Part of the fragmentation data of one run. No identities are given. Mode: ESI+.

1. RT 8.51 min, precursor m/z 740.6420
strong (>30%): 706.681
medium (5-30%): 604.603 630.616 740.639
weak (<5%): 467.368

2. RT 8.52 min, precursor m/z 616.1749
strong (>30%): 429.377 478.385 616.180
medium (5-30%): 149.017 165.095 391.290 429.406 478.347 478.411 557.161 581.549
weak (<5%): 478.319

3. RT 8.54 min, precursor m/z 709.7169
strong (>30%): 663.454 676.622 680.667 709.716
medium (5-30%): 88.113 264.269 495.263 551.334 552.338 604.596 607.397 616.185 622.622 636.628 645.547 645.592 654.638 664.466 680.565 680.590
weak (<5%): 383.317 575.495 604.620 608.397 632.624 680.486

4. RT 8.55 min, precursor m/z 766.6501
strong (>30%): 680.667 766.656
medium (5-30%): 493.392 552.345 577.519 604.607 654.644 663.454 676.602 709.514 709.589 709.695 709.723
weak (<5%): 59.062 184.073 264.268 265.257 282.277 369.353 467.347 467.367 467.384 495.269 496.279 551.333 581.539 607.399 616.177 645.599 680.466 680.577 708.682 709.365 709.433 709.548 709.641

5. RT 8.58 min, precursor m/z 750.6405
strong (>30%): 727.561 750.640
medium (5-30%): 359.218 369.352 735.568
weak (<5%): 735.725

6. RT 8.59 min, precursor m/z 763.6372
strong (>30%): 763.631
medium (5-30%): 59.063 184.073 369.353 727.561 750.563 750.638
weak (<5%): 185.075 359.215 630.620 722.595 735.564 735.660 735.727 761.182 761.209

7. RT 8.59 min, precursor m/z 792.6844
strong (>30%): 763.624 792.674
medium (5-30%): 184.073 493.389 727.565 750.554 750.639
weak (<5%): 88.112 369.350 763.206

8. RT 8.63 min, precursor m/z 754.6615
strong (>30%): 703.566 739.569 739.637 754.656
medium (5-30%): 439.376 451.383 467.375 481.387 565.513 593.515
weak (<5%): 282.284 370.359 439.404 463.373 721.471

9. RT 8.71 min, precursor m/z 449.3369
strong (>30%): 59.062 391.284 436.342 449.338
medium (5-30%): 149.023 167.036
weak (<5%): 279.156 383.337

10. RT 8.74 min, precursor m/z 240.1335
strong (>30%): 85.040 127.087 240.134
medium (5-30%): 111.066 198.090 198.122 223.116
weak (<5%): 154.093

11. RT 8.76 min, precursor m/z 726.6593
strong (>30%): 726.652
medium (5-30%): 88.113 369.351 370.354 579.534 690.634 694.678 697.610
weak (<5%): 357.205 358.209 359.219 407.258 582.540 650.636 650.660 661.533 668.620 668.649 676.650 685.438 694.532 694.557 697.545

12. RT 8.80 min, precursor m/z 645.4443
strong (>30%): 618.618 645.444
medium (5-30%): 264.268 600.610 636.629
weak (<5%): 250.253 252.268 282.280 588.615 636.561

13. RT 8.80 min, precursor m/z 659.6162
strong (>30%): 355.285 467.411 495.442 656.582 659.612
medium (5-30%): 383.316 439.381 645.443
weak (<5%): 411.348 551.503 618.626

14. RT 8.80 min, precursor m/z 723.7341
strong (>30%): 369.352 370.355 467.410 656.579 659.614
medium (5-30%): 161.132 319.228 355.285 383.313 495.441 618.620 688.575 706.589 723.736
weak (<5%): 88.113 135.116 147.117 175.147 302.218 320.230 337.237 371.360 439.379 469.424 470.421 645.431 659.559 706.490

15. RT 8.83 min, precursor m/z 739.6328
strong (>30%): 727.565
medium (5-30%): 359.220 739.635
weak (<5%): 369.352 703.559

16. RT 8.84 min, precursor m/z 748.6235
strong (>30%): 727.564 740.635 748.622
medium (5-30%): 369.354 707.366 707.394 739.635 740.688
weak (<5%): 184.076 350.336 370.355 647.566 681.498 703.559 740.404 740.435 740.499 740.581 741.536

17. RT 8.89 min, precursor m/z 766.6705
strong (>30%): 725.548 766.670
medium (5-30%): 88.112 357.201 725.620

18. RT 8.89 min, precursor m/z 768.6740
strong (>30%): 467.372 766.666 768.674
medium (5-30%): 184.072 310.311 361.275 495.405 579.536 725.549 766.535 766.583
weak (<5%): 88.112 282.277 282.297 389.309 481.384 627.532 627.575 706.504 724.608 766.405

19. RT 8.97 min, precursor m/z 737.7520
strong (>30%): 88.113 708.696 737.747
medium (5-30%): 264.268 632.633 650.644 672.624
weak (<5%): 383.366 384.373 579.529 614.623 702.579 708.419 708.606

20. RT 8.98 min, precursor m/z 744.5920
strong (>30%): 737.749
medium (5-30%): 197.080 369.354 632.634 650.650 708.697 727.562 744.592
weak (<5%): 264.269 384.372 672.632 737.551 737.620

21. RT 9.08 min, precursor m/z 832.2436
strong (>30%): 830.700 832.243
medium (5-30%): 184.073 299.062 355.071 647.457 649.517 773.508 830.562
weak (<5%): 239.096 599.507

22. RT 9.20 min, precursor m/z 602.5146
strong (>30%): 88.113 492.406 602.523
medium (5-30%): 212.120 307.102 325.217 363.173 419.239 475.305 492.326
weak (<5%): 57.076 251.045 441.320 492.171 567.315

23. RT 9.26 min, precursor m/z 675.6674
strong (>30%): 360.351 640.625
medium (5-30%): 641.691 641.911 642.068 642.109 642.277 642.475 642.666 642.876 658.638 675.663
weak (<5%): 638.580

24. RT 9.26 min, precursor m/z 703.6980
strong (>30%): 640.628 703.696
medium (5-30%): 360.352

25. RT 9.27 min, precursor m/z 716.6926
strong (>30%): 703.696 716.692
medium (5-30%): 59.062 640.627 703.580

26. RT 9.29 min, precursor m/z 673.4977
strong (>30%): 369.352 638.616 671.580
medium (5-30%): 161.132 257.229 303.234 358.339 367.334 370.351 371.360
weak (<5%): 147.114 247.243 636.599 639.638 640.623

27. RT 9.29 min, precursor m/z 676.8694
strong (>30%): 360.352 361.356 641.631
medium (5-30%): 640.630 642.694 643.285 643.482 643.673 659.644
weak (<5%): 639.582 642.916 643.075 643.115

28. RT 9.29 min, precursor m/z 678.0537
strong (>30%): 642.636
medium (5-30%): 360.353 361.356 362.359 641.633 643.639

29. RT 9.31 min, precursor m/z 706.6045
strong (>30%): 367.336 369.351 696.594
medium (5-30%): 671.574 682.630 706.611
weak (<5%): 293.209 303.232

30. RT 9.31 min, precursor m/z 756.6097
strong (>30%): 696.586 756.605
medium (5-30%): 355.252 367.337 369.352 373.263
weak (<5%): 184.072 337.242 397.296 415.308 671.575 706.612 706.706 714.600

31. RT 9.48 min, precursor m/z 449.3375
strong (>30%): 413.266
medium (5-30%): 59.062 149.022 301.142 391.284
weak (<5%): 209.079 279.162

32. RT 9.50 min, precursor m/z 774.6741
strong (>30%): 579.534 774.676
medium (5-30%): 88.113 369.351 687.571 694.539 694.638
weak (<5%): 253.249 515.420 687.645 694.578

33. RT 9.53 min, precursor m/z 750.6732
strong (>30%): 439.380 551.504 712.647 750.679
medium (5-30%): 88.112 411.350 495.441 523.472
weak (<5%): 239.236 467.407

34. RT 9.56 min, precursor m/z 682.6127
strong (>30%): 367.337 369.347 445.371 665.451 682.621
medium (5-30%): 161.139 187.143 191.183 370.361 445.228 515.543

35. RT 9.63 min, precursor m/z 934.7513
strong (>30%): 623.503 914.725 914.777 934.752
medium (5-30%): 601.519 613.481 615.499 617.513 647.500 897.753 917.723
weak (<5%): 337.272 569.456 577.522 593.455 599.503 603.534 625.513 633.495 773.519 832.578 874.462 897.689 899.753 914.620 917.770

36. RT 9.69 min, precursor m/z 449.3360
strong (>30%): 59.062 149.022 177.041 195.017 219.056 279.095 449.339
medium (5-30%): 195.057 196.104 237.063
weak (<5%): 195.049 197.096

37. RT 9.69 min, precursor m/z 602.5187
strong (>30%): 88.114 363.170 449.341 492.407
medium (5-30%): 307.100 307.121 419.233 475.289
weak (<5%): 219.054 279.108 475.308

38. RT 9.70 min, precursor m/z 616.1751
strong (>30%): 602.513 616.174
medium (5-30%): 212.125 363.171 449.341 475.294 492.403 557.175 557.212 602.331 602.471
weak (<5%): 102.129 175.133 233.176 279.093 423.253 492.170 585.436 602.537 602.556

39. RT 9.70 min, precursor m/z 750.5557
strong (>30%): 616.177 750.557
medium (5-30%): 88.114 475.314 492.402 557.162 602.520 616.577
weak (<5%): 471.384 498.157 498.184

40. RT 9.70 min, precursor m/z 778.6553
strong (>30%): 491.340 616.177 743.626 750.561 778.662
medium (5-30%): 239.057 255.063 271.049 289.058 473.321 479.306 507.331 522.522 527.449 557.162 617.176 750.637 750.678 761.616 761.677
weak (<5%): 227.027 471.380 551.402 551.412 557.182 646.567 677.565 750.596

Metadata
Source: Mus musculus
Study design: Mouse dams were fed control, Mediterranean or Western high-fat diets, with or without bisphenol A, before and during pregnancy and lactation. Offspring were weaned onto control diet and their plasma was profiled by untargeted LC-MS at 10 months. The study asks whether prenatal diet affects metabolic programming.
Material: plasma
Treatment: maternal Western diet plus BPA
Time: 10 months
Data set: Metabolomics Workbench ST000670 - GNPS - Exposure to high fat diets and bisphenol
